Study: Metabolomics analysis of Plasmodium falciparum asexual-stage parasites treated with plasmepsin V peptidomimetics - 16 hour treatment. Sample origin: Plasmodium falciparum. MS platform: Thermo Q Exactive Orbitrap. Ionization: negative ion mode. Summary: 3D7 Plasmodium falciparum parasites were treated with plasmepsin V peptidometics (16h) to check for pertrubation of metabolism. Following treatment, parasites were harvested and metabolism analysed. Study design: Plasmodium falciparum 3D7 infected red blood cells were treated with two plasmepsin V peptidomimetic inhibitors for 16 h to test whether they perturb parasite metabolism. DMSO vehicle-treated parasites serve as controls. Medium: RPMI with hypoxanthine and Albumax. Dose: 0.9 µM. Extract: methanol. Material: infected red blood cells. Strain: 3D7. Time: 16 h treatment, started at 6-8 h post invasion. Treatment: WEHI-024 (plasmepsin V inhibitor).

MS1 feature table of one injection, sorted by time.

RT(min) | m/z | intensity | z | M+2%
15.36 | 141.974 | 1.5e5 | - | -
15.36 | 652.597 | 1.4e5 | - | -
15.36 | 402.815 | 9.7e4 | - | -
15.36 | 488.751 | 8.5e4 | - | -
15.38 | 239.863 | 1.4e5 | - | -
15.38 | 605.686 | 1.3e5 | - | -
15.38 | 640.685 | 1.2e5 | - | -
15.38 | 236.893 | 9.1e4 | - | -
15.38 | 396.935 | 8.1e4 | - | -
15.38 | 484.952 | 7.7e4 | - | -
15.38 | 707.641 | 7.2e4 | - | -
15.39 | 337.821 | 3.1e5 | - | -
15.39 | 712.600 | 2.7e5 | - | -
15.39 | 236.836 | 1.6e5 | - | -
15.39 | 525.707 | 1.5e5 | - | -
15.39 | 358.800 | 1.4e5 | - | -
15.39 | 838.601 | 1.3e5 | - | -
15.39 | 354.826 | 1.2e5 | - | -
15.39 | 475.731 | 1.1e5 | - | -
15.39 | 725.621 | 9.8e4 | - | -
15.39 | 439.775 | 9.1e4 | - | -
15.39 | 311.169 | 6.4e4 | - | -
15.39 | 255.875 | 6.0e4 | - | -
15.41 | 214.049 | 2.5e5 | - | -
15.41 | 600.729 | 2.1e5 | - | -
15.41 | 836.602 | 1.7e5 | - | -
15.41 | 236.886 | 1.7e5 | - | -
15.41 | 173.016 | 1.3e5 | - | -
15.41 | 320.844 | 1.3e5 | - | -
15.41 | 522.907 | 8.0e4 | - | -
15.41 | 427.025 | 6.7e4 | - | -
15.41 | 560.865 | 6.5e4 | - | -
15.43 | 206.947 | 2.8e5 | - | -
15.43 | 556.707 | 1.4e5 | - | -
15.44 | 852.511 | 1.0e5 | - | -
15.44 | 755.623 | 7.9e4 | - | -
15.44 | 526.706 | 7.2e4 | - | -
15.44 | 607.685 | 7.1e4 | - | -
15.44 | 588.707 | 6.1e4 | - | -
15.44 | 501.933 | 6.0e4 | - | -
15.44 | 237.124 | 5.3e4 | - | -
15.46 | 340.814 | 2.5e5 | - | -
15.46 | 738.643 | 2.5e5 | - | -
15.46 | 575.687 | 1.6e5 | - | -
15.46 | 210.882 | 7.3e4 | - | -
15.47 | 96.969 | 3.5e5 | - | -
15.47 | 162.954 | 2.8e5 | - | -
15.47 | 267.039 | 2.5e5 | - | -
15.47 | 244.903 | 2.0e5 | - | -
15.47 | 307.115 | 1.3e5 | - | -
15.47 | 478.726 | 1.1e5 | - | -
15.47 | 221.082 | 9.0e4 | - | -
15.49 | 698.689 | 2.0e5 | - | -
15.49 | 362.861 | 1.6e5 | - | -
15.49 | 174.924 | 1.6e5 | - | -
15.49 | 776.599 | 1.6e5 | - | -
15.49 | 700.687 | 1.3e5 | - | -
15.49 | 800.644 | 1.1e5 | - | -
15.49 | 706.643 | 1.1e5 | - | -
15.50 | 456.751 | 1.0e5 | - | -
15.50 | 366.995 | 8.5e4 | - | -
15.50 | 160.931 | 6.4e4 | - | -
15.52 | 576.685 | 2.9e5 | - | -
15.52 | 378.770 | 1.7e5 | - | -
15.52 | 97.984 | 1.7e5 | - | -
15.52 | 568.653 | 1.3e5 | - | -
15.52 | 516.682 | 1.2e5 | - | -
15.52 | 526.361 | 8.0e4 | - | -
15.52 | 227.008 | 7.4e4 | - | -
15.52 | 539.731 | 6.6e4 | - | -
15.52 | 404.951 | 6.3e4 | - | -
15.54 | 500.772 | 2.8e5 | - | -
15.54 | 125.900 | 1.5e5 | - | -
15.54 | 339.819 | 1.0e5 | - | -
15.54 | 344.859 | 1.0e5 | - | -
15.54 | 914.509 | 8.5e4 | - | -
15.54 | 693.622 | 7.3e4 | - | -
15.54 | 790.511 | 7.2e4 | - | -
15.55 | 798.645 | 1.4e5 | - | -
15.55 | 134.970 | 1.3e5 | - | -
15.55 | 334.126 | 1.2e5 | - | -
15.55 | 705.644 | 9.9e4 | - | -
15.55 | 775.601 | 8.6e4 | - | -
15.55 | 740.641 | 7.0e4 | - | -
15.57 | 392.784 | 2.8e5 | - | -
15.57 | 812.557 | 1.5e5 | - | -
15.57 | 505.729 | 1.3e5 | - | -
15.57 | 179.930 | 1.2e5 | - | -
15.57 | 556.708 | 1.1e5 | - | -
15.57 | 890.467 | 1.0e5 | - | -
15.57 | 713.599 | 1.0e5 | - | -
15.57 | 594.664 | 9.9e4 | - | -
15.57 | 302.858 | 8.0e4 | - | -
15.57 | 171.041 | 7.5e4 | - | -
15.57 | 756.622 | 6.9e4 | - | -
15.57 | 686.666 | 6.4e4 | - | -
15.58 | 555.709 | 1.3e5 | - | -
15.58 | 394.782 | 1.3e5 | - | -
15.58 | 230.086 | 1.1e5 | - | -
15.58 | 607.685 | 8.1e4 | - | -
15.58 | 643.644 | 8.0e4 | - | -
15.58 | 377.775 | 6.2e4 | - | -
15.60 | 141.974 | 1.6e5 | - | -
15.60 | 637.688 | 1.5e5 | - | -
15.60 | 486.752 | 1.3e5 | - | -
15.60 | 506.729 | 1.2e5 | - | -
15.60 | 140.979 | 7.5e4 | - | -
15.60 | 616.640 | 7.2e4 | - | -
15.60 | 626.665 | 7.1e4 | - | -
15.60 | 372.082 | 6.2e4 | - | -
15.62 | 174.088 | 3.6e5 | - | -
15.62 | 131.083 | 1.6e5 | - | -
15.62 | 116.971 | 1.4e5 | - | -
15.62 | 160.968 | 1.1e5 | - | -
15.62 | 310.838 | 9.6e4 | - | -
15.62 | 312.000 | 6.9e4 | - | -
15.62 | 502.771 | 5.3e4 | - | -
15.63 | 240.857 | 3.5e5 | - | -
15.63 | 116.951 | 2.4e5 | - | -
15.63 | 140.012 | 2.4e5 | - | -
15.63 | 774.600 | 1.7e5 | - | -
15.63 | 160.935 | 1.7e5 | - | -
15.63 | 850.513 | 1.4e5 | - | -
15.63 | 184.986 | 1.4e5 | - | -
15.63 | 624.665 | 1.1e5 | - | -
15.63 | 782.545 | 9.7e4 | - | -
15.63 | 239.968 | 9.2e4 | - | -
15.63 | 568.730 | 8.6e4 | - | -
15.63 | 489.304 | 7.9e4 | - | -
15.63 | 417.815 | 7.0e4 | - | -
15.63 | 900.600 | 6.1e4 | - | -
15.63 | 602.729 | 6.0e4 | - | -
15.63 | 212.075 | 5.8e4 | - | -
15.65 | 256.870 | 3.2e5 | - | -
15.65 | 233.934 | 8.7e4 | - | -
15.65 | 105.936 | 7.5e4 | - | -
15.65 | 315.880 | 6.5e4 | - | -
15.65 | 115.976 | 6.2e4 | - | -
15.66 | 676.643 | 3.5e5 | - | -
15.66 | 116.946 | 2.5e5 | - | -
15.66 | 379.860 | 1.8e5 | - | -
15.66 | 241.948 | 1.1e5 | - | -
15.66 | 460.818 | 8.9e4 | - | -
15.66 | 182.931 | 8.5e4 | - | -
15.66 | 724.623 | 6.6e4 | - | -
15.66 | 276.066 | 5.8e4 | - | -
15.68 | 556.372 | 2.5e5 | 1 | -
15.68 | 279.904 | 1.9e5 | - | -
15.68 | 650.598 | 1.9e5 | - | -
15.68 | 236.821 | 1.4e5 | - | -
15.68 | 160.960 | 1.3e5 | - | -
15.68 | 212.044 | 1.2e5 | - | -
15.68 | 441.860 | 1.1e5 | - | -
15.68 | 330.204 | 7.4e4 | - | -
15.68 | 658.665 | 7.0e4 | - | -
15.68 | 593.664 | 6.9e4 | - | -
15.69 | 160.002 | 3.4e5 | - | -
15.69 | 197.958 | 1.5e5 | - | -
15.69 | 479.816 | 1.2e5 | - | -
15.69 | 341.904 | 1.1e5 | - | -
15.69 | 160.931 | 8.9e4 | - | -
15.69 | 323.893 | 7.8e4 | - | -
15.69 | 115.077 | 6.0e4 | - | -
15.69 | 513.688 | 5.9e4 | - | -
15.71 | 117.963 | 3.5e5 | - | -
15.71 | 116.974 | 2.5e5 | - | -
15.71 | 229.012 | 1.7e5 | - | -
15.71 | 247.034 | 1.7e5 | - | -
15.71 | 224.166 | 1.6e5 | - | -
15.71 | 737.644 | 1.1e5 | - | -
15.71 | 455.752 | 1.1e5 | - | -
15.71 | 557.707 | 7.3e4 | - | -
15.73 | 116.976 | 2.0e5 | - | -
15.73 | 130.087 | 1.0e5 | - | -
15.73 | 335.870 | 7.9e4 | - | -
15.73 | 244.893 | 7.8e4 | - | -
15.73 | 687.666 | 7.4e4 | - | -
15.74 | 141.991 | 1.2e5 | - | -
15.74 | 788.512 | 9.7e4 | - | -
15.74 | 467.774 | 7.0e4 | - | -
15.74 | 744.599 | 6.3e4 | - | -
15.74 | 325.185 | 5.8e4 | - | -
15.74 | 716.596 | 5.7e4 | - | -
15.74 | 202.901 | 5.5e4 | - | -
15.76 | 656.664 | 1.3e5 | 1 | -
15.76 | 487.751 | 1.1e5 | - | -
15.77 | 876.556 | 1.1e5 | - | -
15.77 | 567.731 | 7.1e4 | - | -
15.77 | 483.184 | 6.4e4 | - | -
15.77 | 794.578 | 6.1e4 | - | -
15.79 | 625.664 | 1.3e5 | - | -
15.79 | 586.708 | 1.1e5 | - | -
15.79 | 507.727 | 7.2e4 | - | -
15.79 | 755.621 | 6.4e4 | - | -
15.79 | 875.558 | 6.1e4 | - | -
15.79 | 1014.463 | 5.7e4 | - | -
15.79 | 805.599 | 5.6e4 | - | -
15.81 | 116.943 | 2.2e5 | - | -
15.81 | 160.925 | 1.5e5 | - | -
15.81 | 200.942 | 8.2e4 | - | -
